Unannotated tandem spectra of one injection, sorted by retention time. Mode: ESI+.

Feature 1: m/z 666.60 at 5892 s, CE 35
above 50% of base peak	311.26; 648.28
15-50%	309.17; 358.84; 456.67; 510.20; 599.26; 617.38; 620.72; 630.34; 649.46
below 15%	462.35; 517.96; 584.19

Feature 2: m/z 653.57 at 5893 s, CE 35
above 50% of base peak	636.46
15-50%	383.32; 384.35
below 15%	200.97; 257.30; 325.23; 373.23; 390.37; 402.14; 404.28; 587.41; 599.75; 623.17; 637.40

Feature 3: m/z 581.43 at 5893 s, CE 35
above 50% of base peak	563.40
15-50%	523.50; 545.56; 549.39; 564.44
below 15%	271.01; 315.00; 327.62; 521.41; 535.45; 537.21; 539.95; 550.49; 562.77

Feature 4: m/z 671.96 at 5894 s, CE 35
above 50% of base peak	653.47
15-50%	395.36; 625.27; 636.28; 654.39
below 15%	265.39; 293.04; 309.41; 327.31; 597.20; 604.46; 618.32; 623.43; 630.39

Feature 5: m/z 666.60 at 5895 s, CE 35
above 50% of base peak	311.36; 648.19
15-50%	389.37; 492.54; 551.52; 610.22; 617.31; 620.70; 649.16
below 15%	254.99; 296.25; 631.15; 635.39; 650.07

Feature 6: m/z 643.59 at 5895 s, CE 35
above 50% of base peak	335.39
15-50%	336.44
below 15%	308.49; 337.54; 371.19; 372.10; 385.18; 387.92; 444.96; 565.39; 583.18; 607.28; 625.38

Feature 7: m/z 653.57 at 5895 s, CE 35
above 50% of base peak	636.70
15-50%	383.29; 384.36
below 15%	201.03; 215.12; 229.30; 327.16; 386.29; 387.97; 389.12; 401.13; 404.38; 635.91; 637.80

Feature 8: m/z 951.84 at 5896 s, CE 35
above 50% of base peak	936.91
15-50%	431.09; 935.08; 936.05
below 15%	433.65; 671.73; 686.34; 697.60; 698.56; 701.15; 702.19; 888.37; 907.82; 933.89

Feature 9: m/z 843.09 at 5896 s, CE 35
above 50% of base peak	432.31; 753.77; 824.81
15-50%	238.97; 416.17; 549.25; 623.60; 643.62; 645.05; 713.42; 739.47; 771.30; 782.80; 822.37

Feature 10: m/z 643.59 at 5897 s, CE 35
above 50% of base peak	335.30
15-50%	336.41
below 15%	308.41; 309.37; 337.52; 372.06; 594.24; 625.47

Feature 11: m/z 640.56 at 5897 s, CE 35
above 50% of base peak	333.40; 335.45; 389.21; 390.33; 622.49
15-50%	387.35; 388.32; 406.88; 407.96; 573.45; 611.59; 612.50; 621.43; 623.55

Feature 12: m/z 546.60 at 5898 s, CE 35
above 50% of base peak	296.32
15-50%	297.42
below 15%	294.28; 309.38; 320.18; 327.04; 497.16; 500.25; 504.91; 510.96; 528.04; 528.97; 529.70; 546.68

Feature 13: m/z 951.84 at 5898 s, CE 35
above 50% of base peak	936.70
15-50%	431.69; 698.58; 934.71; 935.68
below 15%	433.58; 447.44; 449.16; 519.16; 647.48; 683.36; 697.48; 702.28; 916.33

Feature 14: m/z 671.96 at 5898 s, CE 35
above 50% of base peak	653.43
15-50%	265.13; 341.01; 399.24; 419.44; 625.32; 654.39
below 15%	336.49; 405.27; 417.51; 467.17; 541.39; 567.41; 583.55

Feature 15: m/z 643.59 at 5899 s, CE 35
above 50% of base peak	335.35
15-50%	336.40
below 15%	223.19; 308.35; 309.24; 355.95; 576.26; 625.50

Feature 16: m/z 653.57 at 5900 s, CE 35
above 50% of base peak	383.19; 635.51
15-50%	634.75
below 15%	215.06; 265.28; 355.34; 369.33; 387.16; 389.21; 401.36; 403.25; 406.66; 431.30; 439.40

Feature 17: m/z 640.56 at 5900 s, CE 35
above 50% of base peak	333.36; 389.29; 390.20; 621.41; 622.44
15-50%	335.48; 371.37; 387.25; 406.82; 407.99; 591.35; 594.57; 612.61; 623.52

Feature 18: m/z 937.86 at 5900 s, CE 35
above 50% of base peak	403.27; 417.23; 937.97
15-50%	353.52; 431.22; 453.36; 509.55; 531.32; 543.45; 617.90; 685.49; 808.32; 879.03; 903.11

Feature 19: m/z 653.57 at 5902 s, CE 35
above 50% of base peak	383.28; 635.52
15-50%	403.27
below 15%	186.82; 201.06; 215.05; 232.87; 271.04; 371.06; 389.22; 401.30; 443.34; 634.78; 636.74

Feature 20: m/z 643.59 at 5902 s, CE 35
above 50% of base peak	335.39; 336.37
15-50%	626.53
below 15%	308.56; 337.41; 381.53; 459.38; 503.21; 567.11; 584.39; 598.30; 608.52; 609.18; 627.37

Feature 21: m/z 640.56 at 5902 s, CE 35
above 50% of base peak	333.40; 389.31; 390.36; 621.88; 622.52
15-50%	282.34; 334.67; 335.36; 369.39; 406.87; 407.90; 591.10; 612.50; 623.28

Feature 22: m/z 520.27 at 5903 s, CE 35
above 50% of base peak	489.09
below 15%	209.14; 268.47; 269.41; 270.28; 296.31; 297.34; 298.36; 345.52; 369.11; 470.97; 501.23; 502.49; 503.39

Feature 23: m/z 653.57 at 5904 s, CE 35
above 50% of base peak	635.49
15-50%	383.34
below 15%	200.89; 215.08; 313.04; 323.34; 341.22; 355.32; 369.04; 401.26; 403.10; 406.76; 443.31; 636.51

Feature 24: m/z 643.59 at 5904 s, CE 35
above 50% of base peak	335.34; 336.45
15-50%	337.39; 626.48
below 15%	308.52; 309.40; 426.54; 459.25; 470.90; 553.26; 559.39; 608.84; 627.22; 637.49

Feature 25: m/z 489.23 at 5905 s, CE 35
above 50% of base peak	383.18; 471.32
15-50%	209.14; 228.98; 247.01; 265.18; 292.94; 323.55; 369.13; 439.00
below 15%	311.07; 425.64; 429.25; 470.35

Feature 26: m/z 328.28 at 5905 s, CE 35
above 50% of base peak	310.18
15-50%	282.26
below 15%	128.85; 129.92; 142.92; 213.05; 214.04; 228.16; 249.41; 250.30; 292.25; 327.99

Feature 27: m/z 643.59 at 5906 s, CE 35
above 50% of base peak	335.44; 336.44
15-50%	337.40; 626.47; 627.48
below 15%	308.46; 309.24; 341.59; 357.01; 371.15; 459.29; 584.68; 595.50; 608.93

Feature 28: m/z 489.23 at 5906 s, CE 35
above 50% of base peak	293.07; 369.07; 383.13
15-50%	196.89; 203.04; 206.97; 209.11; 229.06; 232.96; 247.18; 443.15; 470.70; 471.42
below 15%	367.18

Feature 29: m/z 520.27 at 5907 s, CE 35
above 50% of base peak	489.17
15-50%	296.44
below 15%	209.21; 265.05; 268.38; 270.40; 293.19; 297.30; 369.09; 383.14; 484.27; 488.54; 502.30; 503.12

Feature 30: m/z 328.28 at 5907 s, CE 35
above 50% of base peak	310.21
15-50%	282.23
below 15%	130.01; 155.04; 156.03; 200.19; 214.07; 227.17; 228.20; 249.03; 250.29; 292.07

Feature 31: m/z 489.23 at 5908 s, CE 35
above 50% of base peak	383.21
15-50%	228.84; 293.12; 369.19; 470.55; 471.43
below 15%	184.98; 207.15; 208.99; 247.08; 265.08; 389.25; 412.34; 429.30

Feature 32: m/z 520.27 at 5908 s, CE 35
above 50% of base peak	489.18
below 15%	208.97; 249.03; 265.14; 270.31; 292.89; 296.39; 297.50; 369.08; 383.16; 501.47; 502.34; 503.11; 511.31

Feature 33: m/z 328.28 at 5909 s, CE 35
above 50% of base peak	310.19
15-50%	282.29
below 15%	110.93; 214.19; 228.07; 249.23; 250.18; 292.32

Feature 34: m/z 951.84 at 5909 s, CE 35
above 50% of base peak	935.74
15-50%	697.66; 701.33; 933.76
below 15%	379.12; 431.27; 433.20; 446.81; 489.21; 662.75; 683.46; 839.41; 924.13; 951.80

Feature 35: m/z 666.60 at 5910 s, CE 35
above 50% of base peak	650.67
15-50%	283.31; 285.02; 573.46; 601.26; 619.10; 648.98; 651.57
below 15%	418.49; 471.40; 549.42; 613.61; 647.26; 649.86

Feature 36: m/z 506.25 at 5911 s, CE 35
above 50% of base peak	447.55; 488.15; 506.62
15-50%	254.20; 256.21; 283.20; 284.45; 293.15; 296.30; 311.01; 475.01; 489.29; 490.08; 494.00

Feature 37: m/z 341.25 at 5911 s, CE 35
above 50% of base peak	323.21
below 15%	120.95; 143.02; 159.03; 247.28; 283.16; 295.30; 300.05; 305.32; 313.32; 324.18

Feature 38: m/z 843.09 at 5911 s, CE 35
above 50% of base peak	457.23; 539.14; 543.11; 579.31; 604.89; 718.89; 738.65; 764.92; 798.44; 799.91; 815.70; 825.38
15-50%	520.31; 575.20

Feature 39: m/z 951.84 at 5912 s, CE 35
above 50% of base peak	935.65
15-50%	697.62; 933.68; 951.60
below 15%	369.31; 431.06; 483.19; 679.99; 699.57; 701.47; 710.24; 891.76; 917.06; 936.25

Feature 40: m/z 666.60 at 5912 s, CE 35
above 50% of base peak	650.55
15-50%	283.17; 311.33; 431.31; 583.34; 605.55; 615.25
below 15%	308.92; 313.08; 365.08; 499.39; 619.69; 623.50; 627.34

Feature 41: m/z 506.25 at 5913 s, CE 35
above 50% of base peak	488.46
15-50%	256.32; 282.47; 461.39; 471.19; 487.44; 489.46; 497.41
below 15%	215.04; 235.30; 283.31; 321.29; 446.39; 474.24

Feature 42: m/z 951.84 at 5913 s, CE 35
above 50% of base peak	935.76
15-50%	431.09; 697.54; 933.76
below 15%	581.10; 655.38; 683.35; 719.48; 741.61; 820.26; 891.42; 905.80; 935.06; 951.86

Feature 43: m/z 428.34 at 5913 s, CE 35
above 50% of base peak	379.14; 387.29; 397.15; 410.34
15-50%	185.14; 382.13; 401.09; 411.33; 428.32
below 15%	203.54; 255.05; 280.97; 297.75; 418.93

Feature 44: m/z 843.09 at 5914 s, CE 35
above 50% of base peak	353.53; 383.47; 545.04; 550.31; 577.32; 749.32; 758.11; 772.48; 796.30; 806.25; 807.15; 824.05; 825.38; 826.21

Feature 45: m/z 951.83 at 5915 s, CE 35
above 50% of base peak	936.61
15-50%	935.03
below 15%	311.08; 430.51; 431.19; 697.51; 698.54; 701.57; 702.31; 764.54; 769.63; 796.68; 871.41; 882.53

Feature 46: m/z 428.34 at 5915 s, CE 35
above 50% of base peak	410.30
15-50%	379.37; 382.40; 397.14; 409.52; 411.31
below 15%	169.11; 306.42; 311.13; 319.32; 330.11; 381.23; 387.72; 404.91

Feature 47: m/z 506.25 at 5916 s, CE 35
above 50% of base peak	447.74; 487.33; 488.47; 506.64
15-50%	253.98; 254.69; 256.29; 296.49; 369.25; 443.38; 448.70; 464.87; 471.16; 497.71

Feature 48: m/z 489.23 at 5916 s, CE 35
above 50% of base peak	384.17; 471.38; 472.21
15-50%	204.27; 268.29; 279.20; 294.10; 296.37; 336.80; 350.47; 370.28; 400.75; 449.21; 472.84

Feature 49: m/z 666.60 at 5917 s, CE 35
above 50% of base peak	648.24
15-50%	311.36; 592.37; 617.12; 620.50; 649.22
below 15%	324.47; 446.50; 536.85; 590.67; 617.81; 632.46; 633.48; 634.73

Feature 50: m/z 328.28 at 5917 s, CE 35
above 50% of base peak	282.24; 310.25
below 15%	128.91; 129.98; 156.00; 213.10; 214.05; 228.12; 249.23; 250.16; 292.19; 328.17

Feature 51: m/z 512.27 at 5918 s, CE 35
above 50% of base peak	327.21
15-50%	494.30; 495.13
below 15%	324.20; 366.34; 380.46; 412.31; 445.89; 463.17; 466.45; 468.43; 476.37; 481.05; 500.57

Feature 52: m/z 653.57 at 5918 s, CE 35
above 50% of base peak	636.45
15-50%	201.00; 383.22; 384.35; 401.08
below 15%	333.44; 369.39; 373.25; 390.38; 444.23; 599.85; 613.03; 635.63; 637.47

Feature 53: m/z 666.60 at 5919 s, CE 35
above 50% of base peak	311.27; 648.29
15-50%	294.40; 384.18; 562.51; 599.33; 621.03; 630.51
below 15%	309.15; 387.34; 560.37; 585.24; 625.70; 633.98

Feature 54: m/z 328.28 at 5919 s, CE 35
above 50% of base peak	282.25; 310.30
below 15%	111.01; 129.00; 156.08; 200.10; 214.11; 227.88; 249.01; 250.21; 292.21; 297.00; 309.70; 328.13

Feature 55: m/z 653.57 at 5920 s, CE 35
above 50% of base peak	636.59
15-50%	327.30; 383.34; 384.36
below 15%	201.05; 201.96; 214.96; 243.01; 351.07; 389.36; 401.18; 407.01; 594.35; 605.31

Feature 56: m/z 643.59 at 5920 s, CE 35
above 50% of base peak	336.37; 337.46; 627.07; 627.83
15-50%	335.47; 357.24; 395.42; 397.45; 460.69; 469.29; 571.43; 585.59; 596.22; 609.44

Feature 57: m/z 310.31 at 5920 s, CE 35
above 50% of base peak	275.23; 293.33
below 15%	110.94; 128.05; 135.04; 149.11; 150.97; 163.14; 170.13; 219.11; 226.21; 240.15; 268.66; 292.22

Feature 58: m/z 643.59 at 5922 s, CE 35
above 50% of base peak	335.34
15-50%	336.31
below 15%	281.21; 308.39; 409.07; 507.37; 511.07; 571.30; 573.05; 597.60; 607.41; 611.57; 625.08; 626.08

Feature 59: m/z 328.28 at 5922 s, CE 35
above 50% of base peak	282.28; 310.21
below 15%	200.13; 213.07; 214.12; 227.99; 249.05; 250.18

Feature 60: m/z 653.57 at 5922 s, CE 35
above 50% of base peak	636.49
15-50%	319.25; 327.28; 383.39; 384.27; 389.29; 401.07; 605.32
below 15%	201.07; 233.06; 335.43; 371.24; 613.33; 637.42

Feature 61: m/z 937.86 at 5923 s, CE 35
above 50% of base peak	407.17; 417.19; 937.71
15-50%	310.18; 383.31; 431.08; 433.20; 625.55; 667.77; 769.84; 821.71; 873.42; 891.84; 893.50

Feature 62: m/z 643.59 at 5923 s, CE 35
above 50% of base peak	335.44
15-50%	336.38
below 15%	308.42; 309.29; 334.80; 501.14; 564.93; 597.20; 625.31

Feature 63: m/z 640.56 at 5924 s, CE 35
above 50% of base peak	282.33; 333.35; 594.54; 621.84; 622.49
15-50%	335.52; 371.31; 387.31; 388.37; 389.30; 390.33; 406.82; 408.04; 612.56

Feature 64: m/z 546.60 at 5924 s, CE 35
above 50% of base peak	296.35
15-50%	297.44; 528.52
below 15%	294.31; 295.17; 349.21; 497.14; 503.27; 511.19; 514.27; 515.14; 529.29; 546.64

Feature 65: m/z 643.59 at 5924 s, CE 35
above 50% of base peak	337.45; 627.33; 628.14
15-50%	257.79; 309.17; 335.41; 336.53; 604.49; 609.34
below 15%	400.57; 425.05; 545.31; 559.49; 570.80

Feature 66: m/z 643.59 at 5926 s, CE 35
above 50% of base peak	335.34
15-50%	336.41
below 15%	308.30; 337.41; 607.24; 625.14; 643.69

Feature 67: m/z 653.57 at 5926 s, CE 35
above 50% of base peak	635.48
15-50%	383.26; 401.12; 403.21
below 15%	187.02; 201.02; 323.21; 327.11; 369.14; 371.35; 389.18; 611.86; 636.50; 637.24

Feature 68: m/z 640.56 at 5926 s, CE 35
above 50% of base peak	282.27; 333.45; 594.61; 622.39
15-50%	335.40; 389.29; 390.20; 612.36
below 15%	247.13; 370.42; 406.74; 407.92; 621.35; 623.38

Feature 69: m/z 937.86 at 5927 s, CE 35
above 50% of base peak	417.00; 431.01; 937.77
15-50%	706.45
below 15%	283.44; 601.88; 638.05; 722.00; 733.66; 763.54; 795.66; 849.01; 852.55; 891.76

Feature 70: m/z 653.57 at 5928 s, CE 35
above 50% of base peak	383.25; 635.41
below 15%	201.02; 215.11; 285.43; 313.17; 323.15; 355.33; 369.20; 389.05; 401.24; 403.32; 593.44; 599.39

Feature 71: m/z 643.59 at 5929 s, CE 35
above 50% of base peak	335.46; 336.48; 626.79; 627.42
15-50%	337.39
below 15%	221.04; 265.07; 308.32; 323.27; 447.08; 459.27; 498.24; 591.38; 613.17

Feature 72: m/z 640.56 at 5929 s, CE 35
above 50% of base peak	282.19; 594.70
15-50%	333.43; 335.43; 372.33; 389.24; 390.34; 407.14; 591.28; 622.53
below 15%	371.40; 408.08; 612.59; 621.26

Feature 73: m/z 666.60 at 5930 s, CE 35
above 50% of base peak	649.43
15-50%	254.95; 311.22; 312.31; 398.78; 415.18; 491.15; 631.37
below 15%	313.26; 387.13; 411.51; 440.83; 469.66; 493.84

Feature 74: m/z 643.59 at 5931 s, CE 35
above 50% of base peak	335.34; 336.39; 627.33
15-50%	459.27; 626.38
below 15%	308.35; 309.38; 337.52; 355.04; 397.15; 410.86; 465.24; 608.18; 609.05

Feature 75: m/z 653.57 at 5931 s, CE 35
above 50% of base peak	383.24; 635.55
15-50%	219.04; 389.38; 401.19
below 15%	191.08; 200.89; 215.11; 369.34; 403.21; 406.95; 471.28; 634.81; 636.71

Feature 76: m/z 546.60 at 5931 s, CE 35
above 50% of base peak	296.32
15-50%	297.31
below 15%	287.30; 294.26; 315.38; 479.22; 497.39; 511.02; 515.21; 528.19; 529.22; 546.68

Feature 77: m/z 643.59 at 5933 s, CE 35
above 50% of base peak	335.39; 336.26; 626.51; 627.29
15-50%	608.89
below 15%	308.34; 337.36; 347.28; 447.25; 459.28; 522.69; 556.16; 595.28; 602.83

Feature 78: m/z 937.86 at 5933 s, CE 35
above 50% of base peak	417.11; 431.13; 937.87
15-50%	287.93; 807.68; 821.55; 863.72; 869.22; 877.72
below 15%	448.95; 633.34; 749.71; 888.24; 890.91

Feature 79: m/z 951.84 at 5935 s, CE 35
above 50% of base peak	935.74
15-50%	697.65; 933.82
below 15%	310.66; 431.10; 465.52; 631.80; 701.36; 863.26; 885.34; 892.98; 915.00; 936.64; 951.92

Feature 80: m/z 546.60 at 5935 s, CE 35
above 50% of base peak	296.28
15-50%	297.38
below 15%	247.21; 268.48; 294.32; 483.07; 487.01; 488.41; 497.07; 510.95; 515.10; 528.55; 529.46; 546.70

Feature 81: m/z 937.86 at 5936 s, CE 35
above 50% of base peak	417.02
15-50%	359.34; 431.05; 432.18; 446.24; 542.11; 686.37; 920.86
below 15%	340.70; 433.82; 536.33; 786.92; 855.35; 918.62

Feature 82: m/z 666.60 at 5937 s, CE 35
above 50% of base peak	389.28; 619.39; 632.78; 650.81
15-50%	283.36; 311.45; 312.83; 340.48; 417.45; 622.51; 624.41; 631.94; 650.12; 651.66

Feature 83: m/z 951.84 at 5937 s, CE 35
above 50% of base peak	933.71; 935.87
15-50%	697.56; 701.28; 935.17; 951.72
below 15%	336.66; 337.47; 405.28; 431.06; 669.51; 817.85; 857.39; 863.41

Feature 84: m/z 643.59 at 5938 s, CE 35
above 50% of base peak	335.34; 336.54; 627.54; 628.36
15-50%	190.16; 281.26; 317.44; 337.52; 338.54; 372.06; 373.28; 448.15; 459.18; 557.14

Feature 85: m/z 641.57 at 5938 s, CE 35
above 50% of base peak	335.50
15-50%	282.29; 283.34; 333.30; 334.75; 595.56; 623.56
below 15%	308.44; 389.39; 391.29; 610.30; 613.58; 622.64; 641.69

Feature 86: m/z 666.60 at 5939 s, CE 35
above 50% of base peak	650.42
15-50%	283.44; 310.71; 311.32; 312.46; 313.44; 337.73; 619.18; 622.31; 623.45; 626.96; 632.21; 633.30; 637.01

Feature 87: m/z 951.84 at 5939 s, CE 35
above 50% of base peak	935.54
15-50%	697.49; 933.79
below 15%	305.22; 430.97; 447.42; 449.36; 465.06; 517.13; 613.28; 657.32; 701.53; 853.31; 951.73

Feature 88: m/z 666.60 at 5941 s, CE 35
above 50% of base peak	650.47
15-50%	619.17; 620.64; 622.64; 637.05; 651.42
below 15%	254.12; 283.18; 338.54; 361.26; 476.46; 524.52; 554.56; 573.31

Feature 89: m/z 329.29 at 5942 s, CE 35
above 50% of base peak	283.27; 311.19
below 15%	136.87; 147.12; 187.16; 201.08; 214.10; 250.62; 252.98; 269.21; 282.62; 287.88; 311.93; 329.06

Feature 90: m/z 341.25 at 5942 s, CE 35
above 50% of base peak	323.27
below 15%	108.76; 120.80; 130.13; 135.08; 143.02; 160.98; 247.32; 295.26; 299.09; 299.88; 305.26; 325.14; 341.56

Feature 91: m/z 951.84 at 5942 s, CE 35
above 50% of base peak	936.77
15-50%	934.75
below 15%	264.03; 403.07; 430.90; 432.09; 558.14; 697.76; 698.61; 701.32; 702.20; 865.97; 883.44; 935.53

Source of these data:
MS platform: LTQ-FT (Thermo Fisher Scientific)
Run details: a blank or control run
Project: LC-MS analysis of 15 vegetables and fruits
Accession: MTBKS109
